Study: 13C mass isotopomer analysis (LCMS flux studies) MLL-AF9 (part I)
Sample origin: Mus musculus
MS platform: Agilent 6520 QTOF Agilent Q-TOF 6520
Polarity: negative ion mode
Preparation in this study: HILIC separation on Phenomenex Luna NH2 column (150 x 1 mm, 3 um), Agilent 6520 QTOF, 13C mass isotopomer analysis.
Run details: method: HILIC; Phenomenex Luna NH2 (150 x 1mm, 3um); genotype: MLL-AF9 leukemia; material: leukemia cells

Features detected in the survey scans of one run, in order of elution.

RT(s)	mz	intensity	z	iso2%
172	830.287	1.3e3	-	-
172	899.593	1.2e3	1	-
173	245.067	5.3e3	-	-
173	284.048	4.5e3	-	-
173	246.071	4.1e3	-	-
173	555.239	3.5e3	-	-
173	536.248	2.4e3	-	-
173	435.320	1.7e3	-	-
174	465.151	4.3e3	1	-
174	805.507	2.7e3	-	-
174	873.574	2.4e3	1	-
174	706.503	1.6e3	-	-
174	915.586	1.5e3	-	-
174	239.235	1.5e3	-	-
174	829.285	1.4e3	-	-
174	755.509	1.4e3	-	-
174	422.271	1.4e3	-	-
174	275.168	1.3e3	-	-
175	247.052	4.8e3	-	-
175	661.555	2.7e3	-	-
175	506.323	2.3e3	-	-
175	490.331	2.2e3	-	-
175	704.497	2.0e3	-	-
175	731.510	1.6e3	-	-
175	605.453	1.2e3	-	-
175	943.612	1.2e3	1	-
176	691.455	4.5e3	-	-
176	196.037	4.5e3	-	-
176	496.244	2.9e3	1	-
176	869.531	2.9e3	1	28
176	522.273	2.6e3	1	-
176	704.488	2.3e3	-	-
176	889.569	2.1e3	1	-
176	604.458	1.6e3	-	-
176	901.605	1.4e3	1	-
176	959.611	1.4e3	1	-
176	939.584	1.4e3	-	-
176	781.526	1.4e3	-	-
177	510.230	4.9e3	1	49
177	961.626	4.4e3	1	23
177	554.239	2.8e3	-	-
177	945.628	2.3e3	1	-
177	772.514	2.3e3	-	-
177	722.490	1.4e3	-	-
177	748.498	1.4e3	-	-
178	933.593	3.2e3	1	-
178	140.012	2.1e3	-	-
178	237.113	1.7e3	-	-
178	725.490	1.5e3	-	-
178	526.207	1.3e3	-	-
178	442.303	1.2e3	-	-
179	270.060	1.2e3	-	-
180	711.489	2.3e3	-	-
180	211.082	1.6e3	-	-
181	223.099	2.6e3	-	-
181	424.249	1.9e3	1	-
181	210.085	1.8e3	-	-
181	564.344	1.5e3	-	-
181	705.495	1.4e3	-	-
183	709.504	4.7e3	-	-
183	733.539	2.1e3	-	-
184	730.509	4.2e3	-	-
184	763.503	2.9e3	-	-
184	825.575	2.5e3	-	-
184	468.331	1.8e3	-	-
184	499.362	1.8e3	-	-
184	355.281	1.2e3	-	-
185	731.498	4.0e3	-	-
185	845.536	3.2e3	-	-
185	365.242	2.0e3	-	-
185	355.287	1.7e3	-	-
185	508.334	1.5e3	-	-
185	536.342	1.4e3	-	-
186	710.490	2.8e3	-	-
186	734.527	1.7e3	-	-
186	537.340	1.4e3	-	-
186	662.562	1.3e3	-	-
187	249.151	2.7e3	-	-
187	368.255	2.4e3	-	-
187	703.538	1.6e3	-	-
187	807.532	1.5e3	-	-
187	837.558	1.5e3	-	-
187	521.326	1.3e3	-	-
187	363.216	1.3e3	-	-
188	256.059	4.2e3	-	-
188	535.340	3.0e3	-	-
188	760.529	2.1e3	-	-
188	406.249	1.5e3	-	-
188	809.541	1.2e3	-	-
189	329.253	5.0e3	1	-
189	358.241	3.2e3	-	-
189	757.512	2.6e3	-	-
189	331.263	1.8e3	-	-
189	381.337	1.4e3	-	-
189	198.953	1.2e3	-	-
190	195.068	5.1e3	-	-
190	492.343	2.9e3	-	-
190	370.276	2.3e3	-	-
190	783.527	1.7e3	-	-
190	378.226	1.3e3	-	-
190	306.250	1.3e3	-	-
191	479.290	1.2e3	-	-
191	335.293	1.2e3	-	-
192	367.354	1.9e3	-	-
192	759.554	1.8e3	-	-
192	342.243	1.7e3	-	-
192	353.312	1.6e3	-	-
192	400.310	1.4e3	-	-
192	521.320	1.2e3	-	-
193	305.246	5.1e3	-	-
193	299.257	4.5e3	-	-
193	737.494	3.9e3	-	-
193	389.298	2.9e3	-	-
193	280.237	2.5e3	-	-
193	261.055	1.4e3	-	-
193	806.540	1.3e3	-	-
194	399.306	2.9e3	-	-
194	753.539	2.5e3	-	-
194	493.313	1.5e3	-	-
194	339.205	1.4e3	-	-
194	295.266	1.3e3	-	-
195	750.528	5.2e3	-	-
195	693.467	3.5e3	1	21
195	749.515	3.2e3	-	-
195	337.309	2.6e3	-	-
195	756.520	2.6e3	-	-
195	723.497	2.2e3	-	-
195	377.238	1.4e3	-	-
195	517.148	1.4e3	-	-
195	330.918	1.3e3	-	-
196	419.325	1.5e3	-	-
196	443.310	1.4e3	-	-
196	271.228	1.4e3	-	-
196	407.349	1.2e3	-	-
197	735.520	4.7e3	-	-
197	495.348	4.4e3	1	-
197	383.350	2.8e3	1	-
197	181.054	2.6e3	-	-
197	287.273	2.5e3	-	-
197	270.250	2.2e3	-	-
197	289.278	1.7e3	-	-
197	803.465	1.6e3	-	-
197	286.097	1.2e3	-	-
198	374.297	4.7e3	1	-
198	691.453	3.8e3	1	-
198	287.269	2.2e3	-	-
198	754.519	2.2e3	1	-
198	792.551	2.0e3	-	-
198	468.319	1.4e3	-	-
198	778.523	1.3e3	-	-
198	317.223	1.2e3	-	-
199	689.429	3.3e3	1	-
199	365.260	2.8e3	-	-
199	345.092	2.0e3	-	-
199	395.091	1.4e3	-	-
199	888.548	1.3e3	-	-
199	422.791	1.2e3	-	-
200	242.077	3.6e3	-	-
200	271.095	3.4e3	-	-
200	730.523	1.9e3	-	-
200	424.789	1.5e3	-	-
200	260.071	1.2e3	-	-
200	352.222	1.2e3	-	-
201	278.054	5.2e3	-	-
201	121.029	2.8e3	-	-
201	263.259	2.7e3	-	-
201	258.063	2.5e3	-	-
201	474.386	2.5e3	-	-
201	267.233	2.0e3	-	-
201	321.074	1.5e3	-	-
201	265.260	1.4e3	-	-
202	467.316	3.0e3	-	-
202	263.257	2.9e3	-	-
202	260.248	2.6e3	-	-
202	141.016	1.5e3	-	-
202	800.525	1.4e3	-	-
202	337.233	1.3e3	-	-
203	351.219	5.1e3	-	-
203	403.310	1.7e3	-	-
204	736.513	4.8e3	1	-
204	782.533	2.4e3	1	-
204	279.157	2.4e3	-	-
205	744.504	2.9e3	-	-
205	401.319	2.7e3	-	-
205	661.556	2.3e3	-	-
206	239.128	3.0e3	-	-
206	463.345	1.4e3	-	-
206	697.176	1.3e3	-	-
207	167.038	2.6e3	-	-
207	134.046	2.3e3	-	-
207	215.032	1.9e3	-	-
207	490.321	1.7e3	1	-
207	710.513	1.5e3	-	-
207	557.285	1.3e3	-	-
208	555.273	4.2e3	1	-
208	513.307	2.0e3	-	-
208	260.070	1.6e3	-	-
209	732.515	3.8e3	-	-
209	218.042	2.3e3	-	-
209	369.240	1.9e3	-	-
